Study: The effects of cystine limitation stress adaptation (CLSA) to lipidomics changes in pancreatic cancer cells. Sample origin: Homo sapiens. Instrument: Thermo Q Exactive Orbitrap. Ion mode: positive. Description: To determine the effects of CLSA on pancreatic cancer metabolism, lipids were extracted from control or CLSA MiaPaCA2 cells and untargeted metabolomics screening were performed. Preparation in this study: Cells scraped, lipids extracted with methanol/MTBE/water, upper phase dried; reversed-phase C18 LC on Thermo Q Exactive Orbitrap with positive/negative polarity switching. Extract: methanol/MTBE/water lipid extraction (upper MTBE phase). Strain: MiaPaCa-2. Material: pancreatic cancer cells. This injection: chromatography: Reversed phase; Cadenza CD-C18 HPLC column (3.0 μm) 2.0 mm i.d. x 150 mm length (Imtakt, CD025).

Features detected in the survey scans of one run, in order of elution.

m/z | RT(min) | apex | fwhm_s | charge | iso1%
776.5420 | 20.26 | 4.0e6 | 9 | 1 | 36
183.6408 | 20.26 | 3.7e6 | 9 | - | -
184.0730 | 20.26 | 1.7e6 | 28 | - | -
756.5512 | 20.30 | 3.8e6 | 15 | - | -
666.5066 | 20.30 | 2.1e6 | 12 | - | -
808.6212 | 20.30 | 1.8e6 | 9 | - | -
766.5737 | 20.34 | 5.8e6 | 13 | 1 | 47
144.1747 | 20.34 | 3.1e6 | 17 | - | -
772.5843 | 20.34 | 2.9e6 | 11 | - | -
170.1539 | 20.34 | 2.1e6 | 13 | - | -
783.6381 | 20.34 | 1.4e6 | 15 | - | -
748.5495 | 20.34 | 9.1e5 | 11 | - | -
764.5591 | 20.39 | 2.5e6 | 11 | 1 | 37
754.5701 | 20.39 | 2.2e6 | 9 | - | -
846.6771 | 20.39 | 1.7e6 | 9 | - | -
808.5835 | 20.39 | 1.4e6 | 20 | - | -
260.1493 | 20.39 | 9.5e5 | 13 | - | -
196.6487 | 20.45 | 5.7e5 | 11 | - | -
906.6064 | 20.48 | 4.8e6 | 9 | 1 | 42
540.5351 | 20.52 | 4.9e6 | 11 | 1 | 37
869.6745 | 20.52 | 2.0e6 | 11 | - | -
186.1369 | 20.52 | 4.3e5 | 15 | - | -
757.6218 | 20.55 | 2.0e6 | 14 | - | -
577.5048 | 20.58 | 2.4e6 | 7 | - | -
848.6521 | 20.58 | 1.9e6 | 9 | - | -
688.5278 | 20.58 | 1.6e6 | 11 | - | -
603.5217 | 20.58 | 9.0e5 | 17 | - | -
251.1853 | 20.58 | 5.4e5 | 44 | - | -
142.1227 | 20.58 | 4.1e5 | 11 | - | -
771.5684 | 20.63 | 5.7e6 | 19 | 1 | 28
819.6587 | 20.63 | 3.8e6 | 10 | 1 | 46
686.5718 | 20.63 | 1.8e6 | 16 | - | -
577.5212 | 20.63 | 1.7e6 | 11 | - | -
850.6319 | 20.63 | 1.6e6 | 8 | 1 | 59
329.0052 | 20.63 | 7.6e5 | 40 | - | -
144.1747 | 20.67 | 3.1e6 | 13 | - | -
836.6158 | 20.67 | 2.4e6 | 11 | - | -
277.1799 | 20.67 | 6.5e5 | 20 | - | -
218.1388 | 20.67 | 4.4e5 | 25 | - | -
732.5887 | 20.71 | 5.0e6 | 11 | 1 | 42
550.6288 | 20.71 | 3.6e6 | 14 | - | -
290.1598 | 20.71 | 1.5e6 | 14 | - | -
716.5585 | 20.71 | 1.5e6 | 11 | - | -
306.1911 | 20.71 | 1.3e6 | 20 | - | -
376.2331 | 20.71 | 8.0e5 | 20 | - | -
215.1278 | 20.71 | 3.8e5 | 22 | - | -
782.5690 | 20.76 | 2.0e6 | 11 | - | -
304.1757 | 20.76 | 1.1e6 | 22 | - | -
418.2802 | 20.76 | 9.3e5 | 14 | - | -
209.2013 | 20.76 | 8.7e5 | 16 | - | -
288.1806 | 20.76 | 7.9e5 | 14 | - | -
420.2596 | 20.76 | 6.0e5 | 17 | - | -
167.1543 | 20.76 | 3.5e5 | 17 | - | -
816.5748 | 20.81 | 5.2e6 | 14 | 1 | 41
274.1650 | 20.81 | 4.9e5 | 23 | - | -
141.1386 | 20.81 | 4.7e5 | 39 | - | -
166.1226 | 20.81 | 4.4e5 | 18 | - | -
320.2068 | 20.81 | 3.8e5 | 20 | - | -
276.1444 | 20.81 | 3.7e5 | 19 | - | -
690.5431 | 20.85 | 3.9e6 | 15 | - | -
552.5351 | 20.85 | 3.7e6 | 12 | - | -
726.5431 | 20.85 | 2.5e6 | 12 | - | -
694.6344 | 20.85 | 2.4e6 | 15 | - | -
848.6526 | 20.85 | 2.2e6 | 18 | 1 | 54
153.1386 | 20.85 | 1.9e6 | 12 | - | -
605.5494 | 20.85 | 1.5e6 | 23 | 1 | 35
169.0860 | 20.85 | 1.3e6 | 27 | - | -
549.4866 | 20.85 | 8.5e5 | 18 | - | -
626.5717 | 20.91 | 2.3e6 | 11 | - | -
640.5880 | 20.91 | 1.7e6 | 11 | - | -
278.1598 | 20.91 | 1.6e6 | 25 | - | -
318.1911 | 20.91 | 1.6e6 | 47 | - | -
392.2278 | 20.91 | 1.0e6 | 15 | - | -
380.2280 | 20.91 | 9.9e5 | 17 | - | -
311.2578 | 20.91 | 9.8e5 | 11 | - | -
452.2495 | 20.91 | 8.6e5 | 16 | - | -
145.1781 | 20.91 | 4.0e5 | 15 | - | -
346.2221 | 20.91 | 3.6e5 | 29 | - | -
668.6190 | 20.96 | 5.7e6 | 13 | 1 | 41
642.6037 | 20.96 | 3.2e6 | 7 | - | -
810.6369 | 20.96 | 2.8e6 | 12 | 1 | 32
313.2732 | 20.96 | 1.7e6 | 7 | - | -
654.6027 | 20.96 | 1.1e6 | 9 | - | -
890.6623 | 20.96 | 9.8e5 | 14 | - | -
908.6226 | 21.00 | 5.2e6 | 21 | 1 | 42
855.6949 | 21.00 | 1.1e6 | 11 | - | -
784.6208 | 21.03 | 3.3e6 | 16 | 1 | 73
776.5566 | 21.03 | 1.1e6 | 5 | - | -
812.5409 | 21.08 | 1.5e6 | 11 | - | -
891.6752 | 21.08 | 5.6e5 | 13 | - | -
796.5883 | 21.11 | 3.4e6 | 25 | - | -
769.5904 | 21.11 | 2.0e6 | 15 | - | -
746.6762 | 21.15 | 5.1e6 | 15 | - | -
733.6219 | 21.15 | 4.1e6 | 11 | - | -
822.6004 | 21.15 | 3.5e6 | 10 | 1 | 47
764.5434 | 21.18 | 5.8e6 | 12 | 1 | 49
816.5750 | 21.18 | 3.4e6 | 10 | 1 | 40
186.6499 | 21.18 | 2.6e6 | 17 | - | -
766.5760 | 21.18 | 1.8e6 | 8 | - | -
847.7261 | 21.18 | 1.6e6 | 10 | 1 | 31
